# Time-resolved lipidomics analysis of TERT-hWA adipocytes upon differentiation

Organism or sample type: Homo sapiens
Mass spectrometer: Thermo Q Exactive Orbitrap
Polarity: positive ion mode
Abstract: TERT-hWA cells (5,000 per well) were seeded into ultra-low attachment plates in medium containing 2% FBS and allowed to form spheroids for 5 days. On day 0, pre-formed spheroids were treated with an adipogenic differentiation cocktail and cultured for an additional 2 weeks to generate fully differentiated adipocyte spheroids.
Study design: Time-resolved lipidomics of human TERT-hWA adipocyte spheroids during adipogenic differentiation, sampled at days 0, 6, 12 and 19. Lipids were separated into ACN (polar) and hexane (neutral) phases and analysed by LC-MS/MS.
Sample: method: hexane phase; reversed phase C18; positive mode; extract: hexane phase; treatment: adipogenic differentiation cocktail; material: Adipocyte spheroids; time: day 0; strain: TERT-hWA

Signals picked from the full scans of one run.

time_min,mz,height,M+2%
31.23,299.1471,1.7e5,-
31.23,397.1841,9.4e4,-
31.23,439.8725,6.2e4,-
31.23,563.8220,4.9e4,-
31.27,437.8759,1.7e5,-
31.27,466.8757,1.6e5,-
31.27,628.5003,1.1e5,-
31.27,367.1733,1.0e5,-
31.27,425.9070,7.0e4,-
31.27,279.1210,6.6e4,-
31.27,381.3413,6.6e4,-
31.27,289.1778,6.3e4,-
31.32,268.1757,7.6e4,-
31.32,480.1587,7.5e4,-
31.32,371.8851,6.7e4,-
31.32,421.8892,5.9e4,-
31.32,323.1824,5.1e4,-
31.32,310.2006,5.0e4,-
31.36,260.1861,1.4e5,-
31.36,886.7683,7.0e4,-
31.36,284.3315,6.1e4,-
31.36,477.3334,5.8e4,-
31.36,291.1569,5.5e4,-
31.40,602.8508,1.0e5,-
31.40,341.2673,5.6e4,-
31.40,304.2124,5.5e4,-
31.45,306.9436,1.2e5,-
31.45,323.1470,1.2e5,-
31.45,359.8592,5.7e4,-
31.45,371.1013,5.4e4,-
31.49,342.8691,2.1e5,-
31.49,534.8635,1.5e5,-
31.49,488.9564,1.2e5,-
31.49,337.2353,9.3e4,-
31.49,338.2323,8.6e4,-
31.49,277.1782,7.1e4,-
31.49,309.2840,6.2e4,-
31.49,606.7879,5.5e4,-
31.54,281.1738,1.7e5,-
31.54,341.0939,6.9e4,-
31.54,441.2108,6.4e4,-
31.54,286.1654,6.0e4,-
31.54,380.2285,5.5e4,-
31.54,456.8476,4.9e4,-
31.58,349.0605,1.5e5,-
31.58,334.2953,5.3e4,-
31.63,251.1264,1.5e5,-
31.63,738.8259,7.3e4,-
31.63,353.1940,6.6e4,-
31.67,325.1996,9.1e4,-
31.67,686.4401,8.2e4,-
31.67,777.8126,6.2e4,-
31.67,298.2459,5.8e4,-
31.67,536.8611,5.0e4,-
31.71,658.5110,1.4e5,-
31.71,626.2123,6.4e4,-
31.71,638.6569,5.7e4,-
31.71,391.3112,5.2e4,-
31.71,287.1475,5.2e4,-
31.71,323.1824,5.0e4,-
31.76,341.9301,7.9e4,-
31.76,387.1360,6.5e4,-
31.76,672.5265,6.3e4,-
31.76,563.8224,5.4e4,-
31.76,432.9190,5.3e4,-
31.80,331.2235,8.9e4,-
31.80,265.1051,7.4e4,-
31.80,288.2172,6.0e4,-
31.80,628.1937,5.0e4,-
31.85,309.1314,1.1e5,-
31.85,332.0059,1.0e5,-
31.85,317.1363,8.2e4,-
31.85,290.1961,6.3e4,-
31.89,269.1364,2.3e5,-
31.89,311.1470,2.0e5,-
31.89,420.9688,1.1e5,-
31.89,646.4599,6.1e4,-
31.89,279.1942,6.0e4,-
31.89,362.2277,5.7e4,-
31.89,476.4189,5.6e4,-
31.89,555.1773,5.3e4,-
31.94,425.2154,2.0e5,-
31.94,383.1689,9.0e4,-
31.94,752.7917,6.8e4,-
31.94,462.1473,6.7e4,-
31.94,341.2671,5.9e4,-
31.98,341.1947,8.1e4,-
31.98,585.4769,6.8e4,-
31.98,269.0747,6.6e4,-
31.98,470.8124,6.3e4,-
32.02,284.9936,1.5e5,-
32.02,381.1891,1.0e5,-
32.02,481.2849,7.9e4,-
32.02,281.2108,5.6e4,-
32.02,400.8847,5.2e4,-
32.07,341.1576,1.8e5,-
32.07,313.1626,1.6e5,-
32.07,339.1785,6.9e4,-
32.07,337.1626,6.9e4,-
32.07,309.2839,6.0e4,-
32.07,507.8600,5.0e4,-
32.11,267.1207,1.9e5,-
32.11,750.7945,1.1e5,-
32.11,385.2355,1.0e5,-
32.11,774.2732,6.3e4,-
32.11,268.1992,6.1e4,-
32.11,568.3251,5.8e4,-
32.11,463.1317,5.7e4,-
32.16,429.2617,1.3e5,-
32.16,265.1422,1.0e5,-
32.16,478.1790,1.0e5,-
32.16,352.9832,9.6e4,-
32.16,416.3743,6.7e4,-
32.16,295.1900,6.4e4,-
32.16,357.2038,5.9e4,-
32.16,374.3269,5.8e4,-
32.16,477.3331,5.6e4,-
32.16,468.8730,4.9e4,-
32.20,350.9875,2.3e5,-
32.20,269.2479,1.9e5,-
32.20,584.4742,1.7e5,-
32.20,267.1583,1.4e5,-
32.20,308.9406,1.2e5,-
32.20,641.8385,9.7e4,-
32.20,385.1544,8.2e4,-
32.20,353.1576,8.0e4,-
32.20,455.3140,7.0e4,-
32.20,672.5268,6.8e4,-
32.20,391.2583,6.0e4,-
32.20,380.2286,5.8e4,-
32.20,257.1749,5.5e4,-
32.20,389.2688,5.0e4,-
32.25,685.4367,1.8e5,-
32.25,283.1524,1.4e5,-
32.25,339.1419,1.3e5,-
32.25,283.2262,8.4e4,-
32.25,301.9884,6.7e4,-
32.25,301.1635,6.6e4,-
32.25,538.1464,6.1e4,-
32.25,402.3584,5.8e4,-
32.25,806.8136,5.7e4,-
32.25,311.2948,5.7e4,-
32.25,367.2104,5.4e4,-
32.29,450.3585,1.3e5,-
32.29,391.1077,1.3e5,-
32.29,286.9076,1.3e5,-
32.29,385.1842,1.2e5,-
32.29,541.4513,7.9e4,-
32.29,427.2461,6.2e4,-
32.29,495.8347,5.7e4,-
32.29,276.2175,5.7e4,-
32.29,319.2846,5.6e4,-
32.29,536.8036,5.4e4,-
32.29,563.8223,5.2e4,-
32.33,567.3220,1.3e5,-
32.33,253.1422,1.3e5,-
32.33,684.8042,9.8e4,-
32.33,670.8383,8.5e4,-
32.33,285.2427,7.1e4,-
32.33,478.9275,6.6e4,-
32.33,286.2016,5.8e4,-
32.33,326.2544,5.6e4,-
32.33,297.2057,5.1e4,-
32.33,560.4240,4.9e4,-
32.38,505.8638,1.6e5,-
32.38,498.4007,6.7e4,-
32.38,363.3111,5.3e4,-
32.42,480.8414,1.6e5,-
32.42,559.5185,1.3e5,-
32.42,335.1749,8.8e4,-
32.47,348.9906,2.3e5,-
32.47,587.5494,1.1e5,-
32.47,469.3299,1.1e5,-
32.47,709.8261,8.7e4,-
32.47,253.1051,7.2e4,-
32.47,454.2936,6.8e4,-
32.51,262.0507,1.6e5,-
32.51,295.1520,1.2e5,-
32.51,351.1783,8.2e4,-
32.51,287.1473,5.1e4,-
32.55,269.2098,2.0e5,-
32.55,626.8454,1.7e5,-
32.55,281.1365,9.6e4,-
32.60,663.8562,2.3e5,-
32.60,901.8124,2.1e5,-
32.60,558.8576,2.1e5,-
32.60,964.7847,1.9e5,-
32.60,651.8675,1.8e5,-
32.60,261.1102,1.7e5,-
32.60,680.8671,1.7e5,-
32.60,694.8331,1.7e5,-
32.60,311.2562,1.6e5,-
32.60,748.8548,1.6e5,-
32.60,413.8853,1.5e5,-
32.60,313.2359,1.5e5,-
32.60,261.1311,1.4e5,-
32.60,1032.7720,1.4e5,-
32.60,719.8548,1.3e5,-
32.60,629.8631,1.3e5,-
32.60,762.8207,1.3e5,-
32.60,277.9106,1.3e5,-
32.60,345.8979,1.3e5,-
32.60,787.8418,1.2e5,-
32.60,259.1529,1.1e5,-
32.60,355.2818,1.1e5,-
32.60,399.3086,1.1e5,-
32.60,830.8081,1.1e5,-
32.60,443.3349,1.0e5,-
32.60,855.8282,1.0e5,-
32.60,816.8426,1.0e5,-
32.60,315.1788,9.3e4,-
32.60,898.7959,9.2e4,-
32.60,271.1898,8.7e4,-
32.60,1100.7570,8.4e4,-
32.60,283.9732,8.3e4,-
32.60,952.8174,7.9e4,-
32.60,429.3194,7.2e4,-
32.60,518.3178,7.1e4,-
32.60,884.8302,6.8e4,-
32.60,305.2454,6.2e4,-
32.60,329.2304,5.4e4,-
32.64,867.8188,2.3e5,-
32.64,1009.3097,2.2e5,-
32.64,975.3156,2.2e5,-
32.64,317.1153,2.2e5,-
32.64,635.3784,2.1e5,-
32.64,710.8509,1.9e5,-
32.64,1043.3040,1.7e5,-
32.64,676.8574,1.7e5,-
32.64,1077.2967,1.5e5,-
32.64,257.1366,1.4e5,-
32.64,270.9780,1.2e5,-
32.64,284.3314,1.1e5,-
32.64,1084.7835,1.0e5,-
32.64,481.8730,9.4e4,-
32.69,776.8079,2.1e5,-
32.69,744.8448,2.1e5,-
32.69,812.8325,2.1e5,-
32.69,846.8263,1.9e5,-
32.69,844.7949,1.9e5,-
32.69,948.8080,1.8e5,-
32.69,786.8260,1.7e5,-
32.69,841.8157,1.7e5,-
32.69,880.8199,1.7e5,-
32.69,914.8143,1.7e5,-
32.69,854.8130,1.6e5,-
32.69,922.8013,1.6e5,-
32.69,739.8351,1.5e5,-
32.69,943.7973,1.5e5,-
32.69,912.7815,1.3e5,-
32.69,980.7686,1.3e5,-
32.69,276.1921,1.3e5,-
32.69,1011.7851,1.3e5,-
32.69,346.0097,1.1e5,-
32.69,1058.7767,1.0e5,-
32.69,1016.7948,9.8e4,-
32.69,264.9286,9.7e4,-
32.69,1118.7784,8.6e4,-
32.69,536.8788,7.9e4,-
32.69,1113.7652,7.6e4,-
32.69,315.0845,7.6e4,-
32.69,1079.7731,7.5e4,-
32.69,399.1783,7.3e4,-
32.69,808.8266,6.3e4,-
32.69,1126.7641,5.9e4,-
32.73,271.0332,2.1e5,-
32.73,252.1446,7.4e4,-
32.73,883.7979,6.8e4,-
32.73,849.8040,5.9e4,-
32.73,1116.7440,4.9e4,-
32.73,713.8291,3.7e4,-
32.82,314.0979,3.8e4,-
32.82,850.7972,3.6e4,-
32.82,252.1601,3.3e4,-
32.87,510.8583,8.4e4,-
32.87,578.8459,7.1e4,-
32.87,646.8330,6.2e4,-
32.87,714.8209,4.5e4,-
32.87,308.8908,3.8e4,-
32.87,782.8093,3.6e4,-
32.87,512.8536,3.2e4,-
32.87,376.8783,3.1e4,-
32.87,656.8081,2.8e4,-
32.87,545.8971,1.8e4,-
32.87,341.9340,1.6e4,-
32.91,442.8707,9.6e4,-
32.91,306.8953,9.4e4,-
32.91,374.8829,7.0e4,-
32.91,444.8659,3.7e4,-
32.91,303.8979,2.2e4,-
32.91,724.7956,2.1e4,-
32.91,439.8735,2.0e4,-
32.91,890.7883,1.8e4,-
32.91,766.7809,1.8e4,-
32.91,928.7556,1.7e4,-
32.91,720.7777,1.7e4,-
32.91,712.8216,1.6e4,-
32.91,834.7662,1.5e4,-
32.91,410.9171,1.5e4,-
32.91,832.8224,1.4e4,-
32.91,902.7522,1.3e4,-
32.95,448.8274,3.0e4,-
32.95,696.8474,2.7e4,-
32.95,266.1017,2.5e4,-
32.95,850.7527,2.4e4,-
32.95,584.8028,2.3e4,-
32.95,754.8141,2.3e4,-
32.95,576.8462,2.2e4,-
32.95,652.7902,2.1e4,-
32.95,764.8351,2.0e4,-
32.95,409.9219,1.9e4,-
32.95,918.7403,1.8e4,-
32.95,507.8614,1.5e4,-
32.95,273.9459,1.4e4,-
32.95,437.8754,1.4e4,-
32.95,466.8796,1.3e4,-
32.95,369.8875,1.3e4,-
32.95,958.7764,1.2e4,-
32.95,370.8784,1.0e4,-
33.00,646.7920,4.5e4,-
33.00,714.7792,3.4e4,-
33.00,618.8396,3.4e4,-
33.00,494.8313,3.3e4,-
33.00,628.8605,3.2e4,-
33.00,380.8397,3.0e4,-
33.00,782.7658,2.9e4,-
33.00,562.8190,2.9e4,-
33.00,686.8270,2.9e4,-
33.00,516.8152,2.5e4,-
33.00,630.8069,2.3e4,-
33.00,822.8015,1.8e4,-
33.00,534.8674,1.1e4,-
33.00,590.7597,9.3e3,-
33.00,662.7660,9.1e3,-
33.05,510.8163,8.4e4,-
33.05,578.8041,6.2e4,-
33.05,482.8654,4.4e4,-
33.05,550.8525,4.2e4,-
33.05,312.8522,2.1e4,-
33.05,652.7496,1.8e4,-
33.05,458.8022,1.7e4,-
33.05,838.7798,1.4e4,-
33.05,526.7901,1.4e4,-
33.05,496.8285,1.3e4,-
33.05,636.7639,1.2e4,-
33.05,718.7790,1.2e4,-
33.05,760.7701,1.2e4,-
33.05,650.7913,1.2e4,-
33.09,346.8896,6.3e4,-
33.09,702.8054,2.5e4,-
33.09,770.7936,2.0e4,-
33.09,692.7823,1.6e4,-
33.09,720.7365,1.6e4,-
33.09,594.7780,1.2e4,-
33.09,704.7502,1.2e4,-
33.09,270.1709,1.2e4,-
33.09,376.8357,1.1e4,-
33.09,522.7721,1.1e4,-
33.09,606.8671,1.1e4,-
33.09,330.9039,1.0e4,-
33.09,608.8118,9.1e3,-
33.14,414.8779,5.6e4,-
33.14,420.8344,3.3e4,-
33.14,488.8212,2.0e4,-
33.14,390.8143,1.8e4,-
33.14,386.7961,1.4e4,-
33.14,302.8920,1.4e4,-
33.14,351.8550,1.1e4,-
33.14,404.8489,1.1e4,-
33.14,377.8416,1.1e4,-
33.14,445.8303,1.1e4,-
33.14,844.7368,9.9e3,-
33.14,442.7776,9.1e3,-
33.18,278.9018,6.3e4,-
33.18,280.8990,1.2e4,-
33.18,656.7479,1.1e4,-
33.18,714.7197,1.1e4,-
33.18,574.7324,9.9e3,-
33.18,251.9408,9.5e3,-
33.23,352.8461,4.2e4,-
33.23,330.8637,3.1e4,-
33.23,470.8920,1.6e4,-
33.23,612.8240,1.3e4,-
33.23,428.7977,1.2e4,-
33.23,285.8913,1.2e4,-
33.23,538.8791,1.1e4,-
33.23,348.8870,9.8e3,-
33.23,283.8674,9.6e3,-
33.23,342.2285,7.9e3,-
33.27,402.9037,2.0e4,-
33.27,544.8349,1.4e4,-
33.27,454.7840,1.2e4,-
33.27,309.8547,1.1e4,-
33.27,688.6830,7.5e3,-
33.32,476.8484,1.6e4,-
33.32,258.9302,1.4e4,-
33.32,312.1663,1.1e4,-
33.37,270.9718,2.9e4,-
33.37,646.7310,1.2e4,-
33.37,408.8602,1.2e4,-
